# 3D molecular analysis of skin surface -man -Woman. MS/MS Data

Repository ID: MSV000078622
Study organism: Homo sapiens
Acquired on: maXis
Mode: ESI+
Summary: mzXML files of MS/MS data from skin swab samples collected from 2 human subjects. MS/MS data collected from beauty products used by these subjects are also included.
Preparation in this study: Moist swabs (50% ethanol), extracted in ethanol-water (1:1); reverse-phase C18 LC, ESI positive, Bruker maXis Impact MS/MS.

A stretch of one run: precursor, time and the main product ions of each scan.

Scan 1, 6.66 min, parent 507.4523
{305.1787, 999},
{286.8152, 799},
{297.1712, 799},
{422.3093, 782},
{156.0715, 766},
{221.1815, 766},
{487.2309, 766},
{505.3614, 749},
{171.0949, 716},
{436.9414, 699},
{451.3154, 699},
{444.7537, 683},
{118.0865, 666},
{143.1085, 633}

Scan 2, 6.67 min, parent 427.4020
{425.2853, 999},
{424.7696, 940},
{311.2917, 838},
{293.1764, 779},
{407.2915, 764},
{367.2633, 690},
{404.0694, 661},
{420.2794, 661},
{399.0574, 632},
{325.3345, 617},
{354.1808, 602},
{405.1941, 602},
{424.2715, 602},
{226.9534, 573}

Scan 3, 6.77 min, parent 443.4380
{145.0215, 999},
{441.2637, 999},
{441.3239, 943},
{312.7365, 869},
{338.3412, 869},
{279.1339, 777},
{399.1333, 777},
{441.3573, 777},
{227.1395, 758},
{395.2669, 758},
{441.8507, 758},
{385.1150, 721},
{275.1095, 684},
{346.1759, 684}

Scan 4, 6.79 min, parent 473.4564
{338.8440, 999},
{366.0098, 896},
{441.2649, 807},
{433.6575, 734},
{470.7832, 734},
{208.9246, 705},
{311.7447, 705},
{414.1627, 690},
{321.2346, 646},
{428.9550, 631},
{300.1937, 602},
{357.2053, 588},
{133.0816, 573},
{467.7488, 573}

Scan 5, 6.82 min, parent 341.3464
{170.1747, 999},
{215.1771, 860},
{339.2526, 692},
{341.3471, 692},
{143.0799, 676},
{166.8788, 676},
{239.0376, 645},
{240.2323, 645},
{141.9587, 615},
{152.0951, 615},
{269.0964, 615},
{196.0159, 599},
{280.8950, 584},
{339.3477, 584}

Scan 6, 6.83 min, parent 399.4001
{397.2867, 999},
{358.2177, 735},
{99.1371, 666},
{330.9717, 574},
{132.8521, 563},
{337.9217, 551},
{397.7270, 505},
{397.2323, 482},
{348.1628, 471},
{397.1558, 448},
{397.1962, 448},
{365.2375, 437},
{307.1700, 425},
{192.0195, 402}

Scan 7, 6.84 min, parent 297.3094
{257.2512, 999},
{144.0718, 773},
{293.2637, 693},
{161.1306, 645},
{167.1464, 628},
{196.1024, 596},
{295.2194, 596},
{193.0715, 564},
{115.0767, 548},
{121.1001, 532},
{295.1442, 532},
{123.0390, 467},
{224.9855, 467},
{241.9533, 467}

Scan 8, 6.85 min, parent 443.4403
{441.2625, 999},
{441.3071, 578},
{383.1809, 568},
{354.9079, 505},
{286.2461, 473},
{193.0273, 452},
{175.9753, 431},
{316.2155, 431},
{411.3500, 410},
{230.8913, 400},
{361.1865, 400},
{376.9857, 379},
{420.2204, 379},
{433.2353, 368}

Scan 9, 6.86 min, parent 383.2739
{175.9807, 999},
{329.9955, 981},
{364.3486, 981},
{381.3308, 981},
{309.0949, 963},
{202.8581, 820},
{196.1805, 802},
{242.0804, 785},
{149.1284, 749},
{338.8518, 696},
{381.3952, 696},
{293.9457, 678},
{279.9124, 642},
{314.9997, 642}

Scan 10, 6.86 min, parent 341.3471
{96.9386, 999},
{213.0549, 981},
{282.9065, 821},
{302.9688, 660},
{135.1324, 606},
{196.0022, 606},
{283.2513, 535},
{313.1942, 535},
{185.1805, 500},
{270.9768, 500},
{293.9833, 375},
{323.8651, 250},
{326.8044, 196},
{144.1626, 107}

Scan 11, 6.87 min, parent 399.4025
{307.1878, 999},
{111.0822, 930},
{313.1450, 878},
{372.6906, 861},
{331.0264, 810},
{236.2341, 775},
{365.2493, 741},
{380.3855, 689},
{253.2205, 620},
{236.9686, 586},
{321.2421, 586},
{176.9798, 569},
{281.1355, 517},
{315.8734, 379}

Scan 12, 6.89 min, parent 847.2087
{845.2531, 999},
{813.4791, 759},
{845.4446, 759},
{406.9427, 638},
{845.5755, 638},
{814.4612, 590},
{744.7119, 578},
{828.4761, 578},
{598.1360, 566},
{824.7316, 566},
{835.7335, 566},
{817.9116, 554},
{254.1427, 541},
{446.8546, 541}

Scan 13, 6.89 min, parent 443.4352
{441.2989, 999},
{136.9356, 854},
{291.7631, 773},
{297.6827, 758},
{170.1022, 693},
{343.2613, 677},
{374.2210, 677},
{384.1825, 677},
{292.9607, 661},
{173.0787, 612},
{253.1509, 612},
{385.1779, 612},
{310.9096, 596},
{353.2718, 580}

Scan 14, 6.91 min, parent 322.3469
{270.1293, 999},
{311.2186, 932},
{110.0237, 883},
{284.2703, 733},
{260.2246, 682},
{265.1360, 616},
{320.0950, 566},
{269.1319, 549},
{267.8938, 516},
{199.0532, 483},
{262.9407, 466}

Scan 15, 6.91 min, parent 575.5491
{550.9818, 999},
{168.1048, 874},
{514.5309, 874},
{542.3289, 858},
{564.8223, 843},
{571.9990, 827},
{573.3662, 827},
{385.2598, 780},
{565.3141, 780},
{541.8378, 749},
{184.8883, 702},
{561.4934, 702},
{547.1912, 687},
{252.0758, 671}

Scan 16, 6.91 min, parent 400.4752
{345.2106, 999},
{242.8333, 745},
{312.2968, 671},
{276.0412, 656},
{311.6645, 656},
{236.9718, 596},
{397.2239, 596},
{311.2889, 582},
{189.0043, 551},
{287.0245, 551},
{308.8013, 551},
{383.1771, 551},
{353.2122, 537},
{381.3876, 537}

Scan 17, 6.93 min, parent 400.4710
{311.2913, 999},
{312.3007, 743},
{380.3936, 427},
{126.9722, 414},
{169.0815, 329},
{130.0465, 302},
{392.1799, 302},
{296.2874, 276},
{183.8077, 256},
{339.2661, 250},
{313.3036, 237},
{85.0227, 230},
{332.9554, 224},
{309.1546, 217}

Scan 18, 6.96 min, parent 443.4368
{423.8076, 999},
{115.0363, 946},
{373.8863, 876},
{364.6830, 859},
{135.0030, 771},
{384.4283, 771},
{216.9029, 701},
{283.2179, 701},
{93.0698, 684},
{356.9239, 684},
{385.9748, 684},
{441.3534, 684},
{91.0348, 666},
{377.2024, 631}

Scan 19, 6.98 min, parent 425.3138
{365.9568, 999},
{282.1471, 902},
{162.0791, 821},
{387.1765, 805},
{383.2040, 773},
{252.1735, 757},
{366.1852, 757},
{423.3405, 757},
{288.9218, 725},
{365.1862, 709},
{259.0734, 676},
{364.9222, 676},
{423.2709, 676},
{313.2399, 660}

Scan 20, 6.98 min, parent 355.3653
{353.3465, 999},
{119.0202, 773},
{319.0276, 773},
{313.3080, 759},
{345.2214, 640},
{331.2937, 573},
{242.3032, 546},
{296.2733, 533},
{328.0536, 493},
{315.3140, 480},
{314.2902, 466},
{331.2145, 466},
{144.8322, 453},
{332.2945, 426}

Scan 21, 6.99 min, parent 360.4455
{261.9058, 999},
{352.2066, 808},
{198.0969, 792},
{341.2954, 792},
{225.0810, 777},
{247.2340, 682},
{245.0582, 634},
{88.0376, 602},
{226.9476, 571},
{268.2910, 539},
{232.9973, 523},
{323.8972, 492},
{267.2719, 460},
{341.2145, 428}

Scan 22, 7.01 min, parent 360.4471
{268.3003, 999},
{333.1692, 824},
{104.9595, 718},
{230.8550, 666},
{142.0157, 631},
{315.2044, 631},
{317.0937, 631},
{269.2958, 613},
{179.1064, 578},
{321.1528, 543},
{248.0607, 473},
{291.9160, 368},
{357.7436, 315},
{338.2476, 245}

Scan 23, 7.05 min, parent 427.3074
{212.1203, 999},
{109.0634, 981},
{188.1350, 895},
{427.3015, 879},
{425.2821, 792},
{425.2059, 740},
{388.8562, 706},
{425.4056, 706},
{142.9373, 689},
{362.8833, 689},
{234.9874, 671},
{411.7565, 585},
{79.9506, 568},
{285.0585, 482}

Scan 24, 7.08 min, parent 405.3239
{325.2683, 999},
{102.0145, 367},
{378.3197, 309},
{270.9780, 284},
{192.9886, 258},
{325.1696, 258},
{245.1142, 251},
{268.2486, 232},
{326.2774, 226},
{189.9655, 219},
{367.2291, 219},
{403.2860, 206},
{339.2473, 193},
{403.0942, 168}

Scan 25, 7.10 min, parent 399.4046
{366.7108, 999},
{397.2870, 999},
{180.9137, 785},
{381.3095, 713},
{397.1482, 713},
{270.9799, 624},
{302.2141, 553},
{331.2145, 535},
{311.2909, 500},
{357.1455, 500},
{332.2147, 446},
{190.8991, 410},
{139.1142, 392},
{310.2397, 285}

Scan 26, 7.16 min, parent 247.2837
{229.2145, 999},
{112.0279, 440},
{245.0613, 381},
{218.0765, 372},
{245.0831, 330},
{245.1049, 305},
{205.1343, 288},
{227.1005, 229},
{245.1953, 93}

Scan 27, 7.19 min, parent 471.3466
{142.9375, 999},
{469.3881, 938},
{205.1088, 743},
{416.7751, 743},
{233.1493, 670},
{271.1471, 646},
{435.2423, 622},
{135.0099, 597},
{323.2351, 585},
{171.1002, 536},
{210.9892, 536},
{247.2404, 524},
{367.2866, 475},
{446.3794, 475}

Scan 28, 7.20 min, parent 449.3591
{369.2975, 999},
{370.3009, 492},
{183.0341, 258},
{412.3552, 215},
{173.1991, 207},
{157.0999, 191},
{323.2316, 191},
{367.2599, 183},
{235.1832, 180},
{336.9462, 180},
{235.8275, 172},
{334.1797, 160},
{262.9341, 156},
{213.2147, 148}

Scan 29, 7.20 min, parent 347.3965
{151.0933, 999},
{137.0893, 604},
{89.0599, 592},
{345.0856, 511},
{233.1553, 476},
{275.8989, 476},
{234.1560, 465},
{177.8146, 441},
{343.2281, 209}

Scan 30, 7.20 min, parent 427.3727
{347.3141, 999},
{425.2852, 366},
{248.3021, 277},
{203.1841, 252},
{406.1844, 247},
{295.1238, 237},
{350.3124, 228},
{135.0446, 218},
{253.0780, 213},
{348.3209, 213},
{402.1124, 213},
{107.0903, 193},
{297.2332, 188},
{158.9609, 178}

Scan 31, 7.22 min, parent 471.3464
{261.0532, 999},
{290.8902, 999},
{191.1824, 978},
{217.2047, 937},
{232.0568, 853},
{232.1265, 832},
{213.1129, 812},
{453.3638, 812},
{359.2808, 749},
{437.3410, 749},
{275.2118, 708},
{263.7574, 687},
{468.0462, 645},
{259.8811, 603}

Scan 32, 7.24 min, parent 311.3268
{309.1281, 999},
{204.0158, 822},
{133.0954, 677},
{193.1599, 628},
{284.0083, 419}

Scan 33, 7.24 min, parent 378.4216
{226.9505, 999},
{233.9032, 702},
{358.9902, 625},
{162.2083, 609},
{177.0167, 593},
{362.8459, 578},
{254.9456, 500},
{261.8477, 484},
{376.1978, 484},
{361.4335, 437},
{376.1323, 421},
{275.9449, 78}

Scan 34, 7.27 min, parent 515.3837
{286.3401, 999},
{311.2636, 945},
{410.0306, 927},
{410.7723, 909},
{135.0028, 856},
{512.3478, 856},
{499.8193, 784},
{345.4023, 767},
{479.2308, 749},
{270.1419, 713},
{329.2112, 678},
{372.2677, 678},
{411.3086, 660},
{429.1528, 642}

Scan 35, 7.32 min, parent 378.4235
{110.9565, 999},
{311.1974, 938},
{169.8014, 918},
{335.9572, 918},
{335.1809, 857},
{87.9051, 775},
{193.0634, 775},
{293.1719, 755},
{249.0929, 693},
{341.2295, 673},
{296.2633, 653},
{242.9821, 632},
{266.0991, 632},
{294.8676, 591}

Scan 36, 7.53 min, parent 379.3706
{225.1109, 999},
{223.1004, 964},
{331.9647, 897},
{250.0768, 880},
{179.0851, 745},
{359.2469, 711},
{300.1562, 474},
{377.3066, 474},
{337.1654, 406},
{377.0516, 237},
{206.8622, 102}

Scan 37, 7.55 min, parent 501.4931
{245.1332, 999},
{358.4066, 796},
{162.7969, 765},
{375.2766, 733},
{354.7133, 718},
{213.0928, 671},
{151.0933, 655},
{437.9033, 655},
{499.2357, 624},
{133.0869, 609},
{441.2064, 609},
{458.9353, 546},
{232.8578, 468},
{499.3354, 468}

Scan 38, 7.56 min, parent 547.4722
{545.3642, 999},
{520.5104, 672},
{545.1675, 434},
{539.7509, 422},
{521.4323, 410},
{539.5845, 399},
{527.1592, 351},
{535.7413, 345},
{300.0081, 333},
{199.1290, 327},
{545.4379, 321},
{444.2383, 303},
{545.3031, 297},
{250.1209, 280}

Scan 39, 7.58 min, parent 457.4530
{429.2935, 999},
{436.2599, 913},
{455.4125, 844},
{282.1740, 793},
{455.3312, 706},
{191.8295, 620},
{100.9122, 603},
{441.3240, 586},
{304.9565, 534},
{440.0751, 517},
{441.3825, 517},
{287.9319, 500},
{455.2724, 431},
{294.0378, 327}

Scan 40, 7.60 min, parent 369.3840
{367.2765, 999},
{177.1940, 605},
{237.1615, 500},
{225.0273, 471},
{131.0375, 452},
{137.1265, 432},
{242.0864, 423},
{262.7824, 413},
{264.0547, 404},
{283.7604, 384},
{367.2025, 384},
{316.7005, 375},
{100.9882, 346},
{355.0728, 336}

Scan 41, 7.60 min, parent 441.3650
{304.3312, 999},
{439.2113, 876},
{384.1862, 806},
{409.1290, 806},
{348.3227, 718},
{119.0854, 701},
{387.1207, 701},
{217.1973, 683},
{239.9982, 666},
{160.9766, 649},
{390.0742, 613},
{439.2947, 578},
{323.2314, 561},
{346.7870, 526}

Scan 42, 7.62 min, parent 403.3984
{171.1380, 999},
{172.1456, 155},
{141.8236, 87},
{314.8511, 80},
{401.1749, 80},
{173.1518, 72},
{101.0581, 61},
{366.2459, 61},
{129.0882, 56},
{388.1978, 56},
{107.0305, 50},
{257.1903, 50},
{356.8595, 50},
{367.3358, 50}

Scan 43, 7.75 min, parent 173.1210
{112.0028, 999},
{128.9642, 837},
{130.0375, 534}

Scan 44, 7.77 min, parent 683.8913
{650.4214, 999},
{660.7296, 818},
{661.0701, 704},
{650.9229, 689},
{651.4318, 659},
{681.4166, 583},
{367.9012, 530},
{661.4086, 522},
{669.7895, 469},
{679.5315, 462},
{432.9337, 439},
{673.3939, 431},
{646.0571, 424},
{660.3786, 386}

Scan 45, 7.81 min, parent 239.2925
{109.1035, 999},
{99.1174, 580},
{97.1040, 451},
{197.1097, 395},
{123.1120, 387},
{95.0846, 314},
{105.8564, 306},
{109.0657, 298},
{151.1569, 290},
{113.1342, 282},
{187.1596, 226},
{139.1635, 121}

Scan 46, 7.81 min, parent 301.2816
{258.2505, 999},
{261.1144, 757},
{242.2476, 714},
{276.2526, 714},
{230.2116, 628},
{78.8975, 571},
{241.2391, 542},
{218.9679, 514},
{257.2485, 514},
{172.0959, 500},
{240.2357, 471},
{275.2516, 400},
{187.9444, 371},
{222.2245, 285}

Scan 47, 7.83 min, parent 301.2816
{235.0213, 999},
{126.1349, 866},
{223.1269, 766},
{159.1364, 716},
{259.2527, 716},
{201.1301, 682},
{171.1391, 666},
{258.2545, 666},
{125.0934, 533},
{198.9912, 533},
{276.2590, 483},
{258.9580, 449},
{257.2350, 400},
{299.2844, 383}

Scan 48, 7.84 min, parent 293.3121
{160.1316, 999},
{131.0010, 240},
{279.0673, 231},
{143.9977, 209},
{291.1514, 179},
{162.1500, 166},
{291.2261, 148},
{158.9635, 126},
{161.1406, 113},
{217.1465, 105},
{249.9161, 100},
{168.9932, 79}

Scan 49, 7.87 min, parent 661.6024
{658.4481, 999},
{659.4525, 955},
{299.1366, 896},
{629.8701, 852},
{603.0511, 779},
{641.1409, 676},
{601.9521, 646},
{659.4033, 632},
{579.3223, 617},
{641.6347, 617},
{309.1367, 602},
{379.9198, 602},
{149.1478, 587},
{563.3568, 587}

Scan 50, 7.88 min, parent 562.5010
{559.4173, 999},
{559.1234, 660},
{560.4218, 458},
{560.3465, 440},
{559.8722, 428},
{538.3369, 369},
{560.1351, 369},
{560.9932, 369},
{531.4067, 333},
{559.0250, 333},
{543.3306, 315},
{227.1305, 297},
{559.3356, 291},
{529.8667, 286}

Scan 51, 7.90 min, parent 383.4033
{338.3426, 999},
{381.2971, 572},
{252.1355, 457},
{313.2186, 450},
{317.9374, 381},
{332.1747, 343},
{363.3615, 343},
{240.2447, 328},
{99.0163, 313},
{111.1157, 305},
{135.0028, 305},
{330.7661, 267},
{304.3034, 259},
{325.0655, 252}

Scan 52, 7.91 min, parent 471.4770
{270.9783, 999},
{467.0264, 609},
{468.7910, 560},
{469.4331, 536},
{239.1542, 524},
{177.1041, 512},
{469.3591, 500},
{386.1542, 488},
{371.1056, 463},
{453.3254, 451},
{396.3078, 427},
{433.1979, 427},
{406.3245, 414},
{313.2856, 402}

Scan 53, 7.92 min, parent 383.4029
{381.2968, 999},
{338.3451, 414},
{135.0260, 249},
{357.3711, 231},
{271.2060, 218},
{86.1030, 214},
{216.0947, 214},
{232.8940, 214},
{250.9711, 214},
{363.3199, 214},
{239.2343, 196},
{208.1863, 188},
{339.3408, 174},
{344.9331, 174}

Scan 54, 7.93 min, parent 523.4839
{517.8893, 999},
{431.0390, 980},
{521.3508, 943},
{485.2741, 832},
{232.9973, 795},
{424.3523, 795},
{502.9384, 758},
{505.4717, 740},
{211.0944, 684},
{413.1675, 666},
{521.2410, 666},
{489.1390, 647},
{330.1941, 610},
{477.3078, 610}

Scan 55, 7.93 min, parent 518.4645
{516.3773, 999},
{515.3548, 842},
{515.8718, 785},
{170.0918, 699},
{476.3433, 699},
{484.7001, 699},
{460.4152, 685},
{427.5142, 585},
{516.3339, 571},
{457.1379, 528},
{515.3970, 528},
{178.1145, 500},
{473.2390, 485},
{515.4651, 485}

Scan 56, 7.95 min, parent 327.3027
{325.2345, 999},
{111.0445, 947},
{180.9968, 758},
{235.0460, 740},
{141.9850, 689},
{219.9465, 689},
{266.1089, 689},
{109.0761, 637},
{167.1800, 603},
{185.1535, 585},
{105.0697, 568},
{269.2764, 568},
{136.0059, 551},
{246.9184, 534}

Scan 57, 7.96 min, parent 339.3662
{322.2094, 999},
{271.1309, 775},
{170.9884, 724},
{321.3100, 500},
{194.8313, 258}

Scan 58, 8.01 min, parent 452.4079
{382.2973, 999},
{381.3007, 734},
{383.3140, 519},
{449.3181, 519},
{107.0840, 509},
{272.1899, 470},
{219.1768, 441},
{279.0308, 441},
{323.2278, 372},
{389.3083, 372},
{393.2046, 362},
{286.0811, 353},
{297.2262, 353},
{384.1823, 353}

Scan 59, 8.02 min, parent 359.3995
{341.3043, 999},
{267.2692, 470},
{342.3092, 314},
{268.2703, 236},
{167.1719, 114},
{115.9941, 108},
{113.1319, 107},
{97.1018, 105},
{123.1162, 95},
{340.9496, 91},
{111.1180, 88},
{286.2844, 88},
{90.8753, 86},
{151.1493, 86}

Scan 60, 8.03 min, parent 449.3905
{381.2978, 999},
{382.3015, 322},
{447.3546, 139},
{226.9384, 130},
{247.1650, 127},
{135.0120, 117},
{393.2122, 115},
{428.3701, 112},
{322.2874, 107},
{97.9717, 103},
{245.7967, 103},
{311.3198, 103},
{383.2956, 103},
{376.2170, 100}

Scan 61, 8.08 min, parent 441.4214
{387.3361, 999},
{145.1030, 910},
{369.0808, 892},
{259.1663, 874},
{393.2362, 856},
{393.3506, 803},
{438.7986, 749},
{262.8792, 713},
{439.3906, 713},
{235.2045, 696},
{123.1185, 678},
{288.9252, 660},
{158.9633, 642},
{149.1357, 589}

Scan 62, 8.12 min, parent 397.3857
{358.1317, 999},
{270.9770, 888},
{177.0541, 851},
{215.1805, 759},
{105.0004, 740},
{201.1755, 740},
{292.0352, 722},
{315.0034, 703},
{309.2105, 592},
{395.2119, 518},
{361.1731, 388},
{227.0737, 333},
{229.9280, 333},
{280.8822, 315}

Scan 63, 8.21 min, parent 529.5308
{184.8881, 999},
{287.9655, 963},
{168.0712, 908},
{303.1141, 890},
{527.6888, 854},
{495.8230, 836},
{433.3472, 781},
{429.1326, 745},
{231.1332, 691},
{401.8729, 691},
{297.0890, 654},
{326.9013, 654},
{487.2794, 654},
{527.3498, 654}

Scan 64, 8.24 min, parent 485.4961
{483.3739, 999},
{313.2787, 728},
{326.1320, 711},
{289.1621, 643},
{377.2216, 643},
{483.3301, 643},
{99.0263, 626},
{443.2639, 626},
{79.9632, 542},
{213.2175, 525},
{408.2120, 525},
{475.5751, 508},
{374.9026, 491},
{442.2901, 491}

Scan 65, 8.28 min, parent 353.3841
{331.3045, 999},
{332.3114, 917},
{143.1441, 564},
{293.2669, 564},
{219.1855, 552},
{351.2213, 541},
{301.2634, 529},
{179.1701, 506},
{148.1216, 482},
{236.9315, 482},
{113.0388, 470},
{147.0845, 470},
{179.1036, 470},
{313.2875, 470}

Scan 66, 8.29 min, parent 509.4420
{507.3276, 999},
{506.3462, 683},
{270.9798, 555},
{488.2414, 529},
{501.9854, 461},
{507.4002, 461},
{473.3209, 418},
{464.8658, 410},
{179.9674, 401},
{467.2557, 401},
{507.2821, 392},
{366.3258, 384},
{376.9739, 384},
{127.0325, 367}

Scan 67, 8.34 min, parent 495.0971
{493.3521, 999},
{362.9265, 648},
{464.2996, 606},
{270.9699, 531},
{341.3061, 478},
{425.1351, 478},
{245.1733, 468},
{201.7823, 446},
{493.2530, 446},
{217.0960, 425},
{424.8972, 425},
{492.3387, 425},
{226.9504, 404},
{493.2000, 393}

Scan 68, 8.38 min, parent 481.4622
{357.4279, 999},
{353.8931, 898},
{471.1122, 829},
{232.9884, 796},
{413.2609, 728},
{448.2650, 728},
{158.9660, 711},
{411.3015, 711},
{217.1081, 660},
{479.2229, 660},
{479.3361, 660},
{221.1373, 593},
{430.9320, 576},
{130.1055, 525}

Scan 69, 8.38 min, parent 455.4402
{452.7839, 999},
{184.8964, 939},
{287.0380, 839},
{371.1559, 839},
{323.2711, 819},
{452.3098, 779},
{203.1814, 699},
{249.1841, 679},
{320.8536, 679},
{187.0916, 659},
{151.0420, 639},
{453.3175, 599},
{413.2569, 579},
{414.0865, 559}

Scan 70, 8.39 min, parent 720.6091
{686.4403, 999},
{664.9368, 959},
{686.9518, 888},
{717.5123, 626},
{226.9461, 468},
{544.3603, 444},
{345.2143, 420},
{312.9902, 412},
{664.4238, 404},
{642.9362, 389},
{158.9660, 380},
{362.9411, 380},
{150.9833, 373},
{687.9544, 365}

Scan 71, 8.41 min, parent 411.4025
{393.3348, 999},
{275.1622, 979},
{228.2654, 836},
{316.0493, 775},
{387.8883, 775},
{275.7137, 612},
{341.4093, 612},
{392.3055, 469},
{384.7245, 326}

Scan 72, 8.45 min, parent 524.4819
{522.3322, 999},
{503.9298, 881},
{355.1930, 619},
{99.8994, 559},
{439.8122, 559},
{486.2085, 535},
{320.8785, 523},
{514.6255, 476},
{173.0787, 464},
{388.8571, 464},
{498.3265, 464},
{521.8729, 464},
{182.8888, 452},
{449.3144, 452}

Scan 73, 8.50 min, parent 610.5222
{576.3834, 999},
{576.8915, 589},
{577.3829, 294},
{577.8832, 289},
{474.9414, 262},
{577.4568, 155},
{555.8969, 130},
{576.8163, 127},
{270.9803, 116},
{271.0065, 114},
{135.0054, 105},
{546.0470, 105},
{226.9542, 100},
{338.7312, 100}

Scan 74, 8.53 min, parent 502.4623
{500.3557, 999},
{500.3942, 999},
{499.3603, 921},
{499.4429, 827},
{484.3327, 749},
{364.8997, 718},
{478.2607, 702},
{483.3961, 702},
{500.7949, 702},
{233.1676, 687},
{321.1353, 687},
{254.1397, 671},
{341.2332, 671},
{272.2131, 655}

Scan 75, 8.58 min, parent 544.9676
{510.3439, 999},
{510.8445, 781},
{270.9763, 410},
{541.4080, 330},
{543.2834, 211},
{274.9614, 189},
{135.0042, 171},
{218.9181, 171},
{543.3828, 171},
{474.9362, 167},
{542.4050, 167},
{184.0560, 164},
{395.3309, 164},
{296.9146, 156}

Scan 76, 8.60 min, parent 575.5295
{573.4075, 999},
{557.4083, 918},
{197.1349, 756},
{289.2401, 715},
{572.8422, 715},
{544.2768, 689},
{190.8965, 662},
{193.9214, 662},
{242.9233, 648},
{510.3443, 607},
{573.4615, 580},
{165.9192, 567},
{510.8501, 567},
{573.9036, 567}

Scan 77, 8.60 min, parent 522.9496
{488.3302, 999},
{521.2887, 361},
{284.0724, 277},
{505.3201, 267},
{488.8244, 262},
{144.1101, 252},
{456.8423, 252},
{480.8185, 242},
{422.7188, 232},
{486.2892, 218},
{489.3466, 218},
{133.0772, 213},
{483.3523, 213},
{521.4414, 193}

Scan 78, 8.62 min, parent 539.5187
{270.9752, 999},
{537.2665, 436},
{333.1911, 413},
{494.9077, 391},
{513.9711, 376},
{424.0287, 346},
{537.8524, 338},
{297.2537, 308},
{495.3017, 300},
{272.2491, 293},
{347.3505, 293},
{429.2729, 278},
{433.2437, 263},
{265.9595, 255}

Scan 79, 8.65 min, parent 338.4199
{259.1218, 999},
{272.8801, 762},
{303.3051, 762},
{81.8802, 746},
{242.1301, 746},
{321.3209, 746},
{251.1637, 698},
{135.0008, 650},
{270.9773, 634},
{285.2139, 603},
{291.1927, 397},
{322.3168, 397},
{252.9011, 127}

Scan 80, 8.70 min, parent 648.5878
{226.9568, 999},
{311.0045, 885},
{135.0033, 756},
{487.7720, 756},
{636.1885, 742},
{555.9109, 728},
{605.3162, 728},
{635.3958, 714},
{465.3688, 685},
{516.9621, 685},
{646.9534, 671},
{158.9635, 642},
{265.9694, 628},
{618.3287, 599}

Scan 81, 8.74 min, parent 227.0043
{183.0922, 999},
{197.1051, 999},
{225.1885, 999},
{211.1235, 872},
{158.9611, 836},
{170.0803, 836},
{184.0963, 818},
{145.9046, 763},
{143.0729, 672},
{158.1766, 581},
{129.0206, 454},
{162.0311, 454}

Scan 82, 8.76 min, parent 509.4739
{507.3279, 999},
{223.1210, 363},
{305.9996, 363},
{244.0594, 333},
{355.0240, 333},
{442.8801, 333},
{372.1605, 325},
{443.9233, 325},
{485.3048, 318},
{474.2827, 303},
{393.0192, 287},
{439.8703, 287},
{505.6730, 280},
{292.9503, 272}

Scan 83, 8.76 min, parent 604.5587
{601.4610, 999},
{602.4647, 989},
{545.3072, 285},
{569.3894, 285},
{546.5392, 275},
{447.3045, 270},
{534.3324, 270},
{537.3954, 265},
{219.1532, 260},
{439.2195, 240},
{519.8624, 229},
{602.5436, 229},
{402.3156, 224},
{431.9027, 224}

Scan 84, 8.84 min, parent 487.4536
{485.3445, 999},
{226.9566, 623},
{322.2375, 574},
{484.2750, 554},
{289.0976, 514},
{367.2290, 465},
{485.7927, 445},
{485.1073, 425},
{317.2033, 396},
{484.4020, 376},
{352.8976, 366},
{425.2994, 366},
{420.8711, 356},
{289.7847, 346}

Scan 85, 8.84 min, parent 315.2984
{188.8099, 999},
{193.8463, 904},
{135.0144, 857},
{245.1172, 833},
{299.1639, 833},
{197.9848, 809},
{309.7490, 690},
{306.0551, 666},
{313.1693, 381}

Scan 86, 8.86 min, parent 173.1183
{150.0578, 999}

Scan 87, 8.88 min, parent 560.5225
{557.4365, 999},
{270.9779, 492},
{558.4266, 373},
{222.1799, 359},
{261.7126, 338},
{475.2582, 338},
{557.3044, 331},
{552.7995, 324},
{461.2737, 317},
{203.9363, 310},
{430.9109, 310},
{285.9869, 303},
{477.4643, 303},
{265.1779, 296}

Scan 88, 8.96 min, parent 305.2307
{303.1111, 999},
{267.7538, 913},
{303.1265, 878},
{187.0535, 775},
{293.2571, 740},
{303.1931, 654},
{171.1055, 362},
{299.2779, 258},
{226.8818, 207}

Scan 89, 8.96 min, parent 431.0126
{226.9513, 999},
{429.3191, 248},
{428.2390, 130},
{294.9444, 125},
{107.9672, 120},
{226.9058, 111},
{362.9180, 106},
{227.9578, 99},
{268.2195, 96},
{428.7209, 96},
{356.0374, 91},
{120.9864, 87},
{413.3863, 84},
{336.9573, 79}

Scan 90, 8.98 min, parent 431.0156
{226.9511, 999},
{362.9253, 750},
{429.2297, 266},
{294.9433, 208},
{429.1698, 169},
{373.0748, 138},
{410.8777, 130},
{429.3610, 116},
{298.9026, 113},
{104.8495, 105},
{158.9667, 105},
{275.1656, 102},
{365.1086, 102},
{227.9576, 94}

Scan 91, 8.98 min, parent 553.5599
{550.6255, 999},
{551.6324, 520},
{551.3539, 401},
{451.3748, 351},
{145.0096, 260},
{508.8845, 237},
{341.1852, 233},
{531.6546, 214},
{516.8712, 210},
{129.9851, 205},
{377.2757, 201},
{477.3384, 201},
{270.9794, 196},
{226.9490, 192}
